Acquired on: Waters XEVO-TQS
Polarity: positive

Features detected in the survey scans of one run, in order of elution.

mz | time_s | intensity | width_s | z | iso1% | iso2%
579.092 | 392 | 6.6e6 | 32 | - | - | -
564.178 | 392 | 6.4e6 | 35 | - | - | -
520.331 | 399 | 6.1e6 | 28 | - | - | -
578.836 | 405 | 7.0e6 | 95 | - | - | -
539.918 | 405 | 6.1e6 | 22 | - | - | -
517.834 | 405 | 6.1e6 | 19 | - | - | -
564.050 | 411 | 7.1e6 | 76 | - | - | -
578.772 | 411 | 6.9e6 | 92 | - | - | -
578.900 | 411 | 6.7e6 | 79 | - | - | -
623.387 | 411 | 6.3e6 | 47 | - | - | -
711.398 | 411 | 6.2e6 | 54 | - | - | -
666.720 | 414 | 6.8e6 | 92 | - | - | -
563.922 | 414 | 6.6e6 | 111 | - | - | -
709.541 | 414 | 6.3e6 | 16 | - | - | -
539.982 | 421 | 5.9e6 | 47 | - | - | -
540.558 | 424 | 6.8e6 | 75 | - | - | -
652.382 | 424 | 6.3e6 | 32 | - | - | -
579.220 | 427 | 7.0e6 | 72 | - | - | -
496.326 | 427 | 6.5e6 | 38 | - | - | -
584.021 | 427 | 6.4e6 | 32 | - | - | -
326.177 | 427 | 6.1e6 | 44 | - | - | -
520.010 | 427 | 6.0e6 | 22 | - | - | -
401.715 | 427 | 5.8e6 | 22 | - | - | -
608.344 | 430 | 6.7e6 | 133 | - | - | -
607.960 | 430 | 6.3e6 | 38 | - | - | -
623.002 | 430 | 6.1e6 | 44 | - | - | -
535.181 | 437 | 6.9e6 | 38 | - | - | -
652.254 | 437 | 6.6e6 | 25 | - | - | -
577.620 | 440 | 6.9e6 | 37 | - | - | -
496.198 | 440 | 5.8e6 | 16 | - | - | -
534.989 | 440 | 5.3e6 | 28 | - | - | -
623.131 | 443 | 7.0e6 | 127 | - | - | -
388.400 | 443 | 6.6e6 | 85 | - | - | -
579.284 | 443 | 6.5e6 | 53 | - | - | -
666.848 | 446 | 7.0e6 | 114 | - | - | -
584.149 | 446 | 6.9e6 | 91 | - | - | -
623.323 | 446 | 6.3e6 | 38 | - | - | -
651.998 | 446 | 6.1e6 | 59 | - | - | -
608.408 | 449 | 7.0e6 | 53 | - | - | -
564.370 | 452 | 7.0e6 | 152 | - | - | -
667.232 | 452 | 6.9e6 | 32 | - | - | -
798.703 | 456 | 6.8e6 | 22 | - | - | -
667.104 | 456 | 6.3e6 | 127 | - | - | -
798.959 | 456 | 5.9e6 | 28 | - | - | -
651.934 | 459 | 6.4e6 | 40 | - | - | -
564.434 | 459 | 6.1e6 | 24 | - | - | -
578.964 | 462 | 6.7e6 | 184 | - | - | -
798.767 | 465 | 7.0e6 | 18 | - | - | -
520.331 | 465 | 6.0e6 | 53 | - | - | -
402.611 | 465 | 6.0e6 | 40 | - | - | -
358.249 | 468 | 7.0e6 | 28 | - | - | -
519.946 | 468 | 5.8e6 | 28 | - | - | -
562.193 | 468 | 5.5e6 | 18 | - | - | -
652.318 | 474 | 6.6e6 | 130 | - | - | -
139.881 | 474 | 6.6e6 | 54 | - | - | -
755.114 | 474 | 6.0e6 | 44 | - | - | -
562.513 | 477 | 6.8e6 | 47 | - | - | -
578.772 | 477 | 6.6e6 | 108 | - | - | -
535.117 | 477 | 6.5e6 | 82 | - | - | -
534.797 | 480 | 7.1e6 | 111 | - | - | -
579.156 | 480 | 6.9e6 | 162 | - | - | -
446.589 | 480 | 6.5e6 | 92 | - | - | -
474.434 | 483 | 7.0e6 | 19 | - | - | -
520.075 | 483 | 6.2e6 | 41 | - | - | -
496.262 | 486 | 7.1e6 | 19 | - | - | -
623.194 | 486 | 7.0e6 | 84 | - | - | -
563.858 | 486 | 7.0e6 | 64 | - | - | -
623.259 | 486 | 6.8e6 | 108 | - | - | -
239.882 | 486 | 6.4e6 | 16 | - | - | -
562.129 | 486 | 6.4e6 | 44 | - | - | -
667.232 | 486 | 6.1e6 | 83 | - | - | -
562.065 | 486 | 5.7e6 | 21 | - | - | -
579.348 | 486 | 5.4e6 | 16 | - | - | -
534.989 | 489 | 6.4e6 | 30 | - | - | -
652.254 | 489 | 5.6e6 | 71 | - | - | -
533.645 | 493 | 6.7e6 | 181 | - | - | -
563.922 | 493 | 6.4e6 | 30 | - | - | -
754.730 | 493 | 6.3e6 | 74 | - | - | -
474.370 | 493 | 5.4e6 | 26 | - | - | -
401.715 | 496 | 7.0e6 | 64 | - | - | -
535.181 | 496 | 6.2e6 | 26 | - | - | -
520.138 | 496 | 6.1e6 | 71 | - | - | -
518.282 | 499 | 6.6e6 | 120 | - | - | -
534.925 | 499 | 6.0e6 | 26 | - | - | -
752.426 | 499 | 5.8e6 | 64 | - | - | -
622.875 | 499 | 5.7e6 | 83 | - | - | -
564.498 | 499 | 5.5e6 | 30 | - | - | -
564.434 | 499 | 5.4e6 | 23 | - | - | -
358.249 | 502 | 6.3e6 | 64 | - | - | -
140.201 | 502 | 5.9e6 | 36 | - | - | -
623.067 | 506 | 7.0e6 | 55 | - | - | -
562.257 | 510 | 7.1e6 | 51 | - | - | -
754.666 | 510 | 6.7e6 | 68 | - | - | -
667.168 | 510 | 6.7e6 | 61 | - | - | -
650.462 | 510 | 5.8e6 | 17 | - | - | -
124.259 | 510 | 4.4e6 | 22 | - | - | -
584.661 | 513 | 6.5e6 | 45 | - | - | -
584.085 | 513 | 5.9e6 | 20 | - | - | -
652.126 | 513 | 5.5e6 | 74 | - | - | -
666.912 | 516 | 6.1e6 | 61 | - | - | -
496.198 | 516 | 5.8e6 | 26 | - | - | -
579.476 | 516 | 5.6e6 | 23 | - | - | -
562.001 | 516 | 5.4e6 | 30 | - | - | -
650.206 | 516 | 5.0e6 | 22 | - | - | -
584.149 | 519 | 6.7e6 | 51 | - | - | -
535.245 | 519 | 6.0e6 | 58 | - | - | -
628.635 | 519 | 5.1e6 | 47 | - | - | -
540.558 | 522 | 6.5e6 | 39 | - | - | -
583.893 | 522 | 6.4e6 | 74 | - | - | -
584.597 | 522 | 6.3e6 | 25 | - | - | -
622.938 | 522 | 5.9e6 | 64 | - | - | -
606.040 | 522 | 5.7e6 | 28 | - | - | -
534.861 | 522 | 5.6e6 | 32 | - | - | -
606.616 | 522 | 5.1e6 | 38 | - | - | -
628.443 | 525 | 6.7e6 | 38 | - | - | -
563.922 | 529 | 6.8e6 | 32 | - | - | -
496.454 | 529 | 6.8e6 | 22 | - | - | -
564.050 | 529 | 6.5e6 | 87 | - | - | -
140.009 | 529 | 5.6e6 | 45 | - | - | -
755.051 | 529 | 5.3e6 | 22 | - | - | -
606.424 | 532 | 6.8e6 | 71 | - | - | -
518.090 | 532 | 6.7e6 | 66 | - | - | -
496.390 | 532 | 6.1e6 | 35 | - | - | -
490.821 | 532 | 6.0e6 | 61 | - | - | -
651.934 | 532 | 5.7e6 | 32 | - | - | -
652.062 | 532 | 5.6e6 | 32 | - | - | -
520.267 | 532 | 5.6e6 | 35 | - | - | -
798.703 | 532 | 5.4e6 | 41 | - | - | -
666.784 | 532 | 5.3e6 | 51 | - | - | -
540.110 | 535 | 7.0e6 | 71 | - | - | -
623.387 | 535 | 6.4e6 | 22 | - | - | -
474.306 | 535 | 5.7e6 | 35 | - | - | -
842.355 | 535 | 5.5e6 | 13 | - | - | -
491.205 | 535 | 5.1e6 | 16 | - | - | -
607.832 | 538 | 6.3e6 | 49 | - | - | -
518.218 | 538 | 5.9e6 | 54 | - | - | -
666.976 | 538 | 5.6e6 | 58 | - | - | -
491.141 | 538 | 5.3e6 | 16 | - | - | -
562.705 | 538 | 4.9e6 | 25 | - | - | -
562.129 | 541 | 5.8e6 | 28 | - | - | -
755.306 | 541 | 4.9e6 | 22 | - | - | -
583.957 | 544 | 7.0e6 | 51 | - | - | -
628.379 | 544 | 6.1e6 | 38 | - | - | -
579.348 | 544 | 5.5e6 | 49 | - | - | -
579.412 | 548 | 6.4e6 | 32 | - | - | -
357.993 | 548 | 5.6e6 | 38 | - | - | -
564.434 | 548 | 5.5e6 | 28 | - | - | -
534.925 | 551 | 6.8e6 | 32 | - | - | -
623.194 | 551 | 6.1e6 | 47 | - | - | -
667.040 | 554 | 6.7e6 | 95 | - | - | -
628.187 | 554 | 5.1e6 | 16 | - | - | -
474.242 | 557 | 7.0e6 | 32 | - | - | -
518.410 | 557 | 7.0e6 | 64 | - | - | -
623.259 | 557 | 5.5e6 | 25 | - | - | -
474.370 | 560 | 6.4e6 | 19 | - | - | -
358.377 | 560 | 6.4e6 | 22 | - | - | -
402.611 | 563 | 6.4e6 | 25 | - | - | -
387.952 | 566 | 6.1e6 | 16 | - | - | -
239.882 | 570 | 7.0e6 | 32 | - | - | -
388.464 | 570 | 6.8e6 | 19 | - | - | -
542.542 | 582 | 7.0e6 | 22 | - | - | -
496.454 | 589 | 6.6e6 | 22 | - | - | -
628.379 | 592 | 6.3e6 | 35 | - | - | -
622.746 | 608 | 6.3e6 | 22 | - | - | -
622.682 | 617 | 6.7e6 | 19 | - | - | -
666.720 | 617 | 6.6e6 | 25 | - | - | -
528.268 | 642 | 7.1e6 | 19 | - | - | -
684.322 | 652 | 6.7e6 | 25 | - | - | -
488.261 | 674 | 6.9e6 | 38 | - | - | -
610.201 | 687 | 6.6e6 | 32 | - | - | -
606.616 | 693 | 7.0e6 | 28 | - | - | -
540.814 | 693 | 6.9e6 | 51 | - | - | -
570.131 | 706 | 7.1e6 | 41 | - | - | -
496.070 | 709 | 6.8e6 | 22 | - | - | -
628.827 | 715 | 7.0e6 | 22 | - | - | -
628.635 | 725 | 6.8e6 | 16 | - | - | -
430.329 | 728 | 6.4e6 | 16 | - | - | -
585.109 | 747 | 6.7e6 | 32 | - | - | -
578.708 | 756 | 7.0e6 | 19 | - | - | -
686.947 | 763 | 6.8e6 | 28 | - | - | -
516.746 | 769 | 7.1e6 | 28 | - | - | -
511.113 | 820 | 7.1e6 | 32 | - | - | -
621.658 | 823 | 6.9e6 | 25 | - | - | -
628.699 | 835 | 7.1e6 | 32 | - | - | -
622.682 | 848 | 6.9e6 | 22 | - | - | -
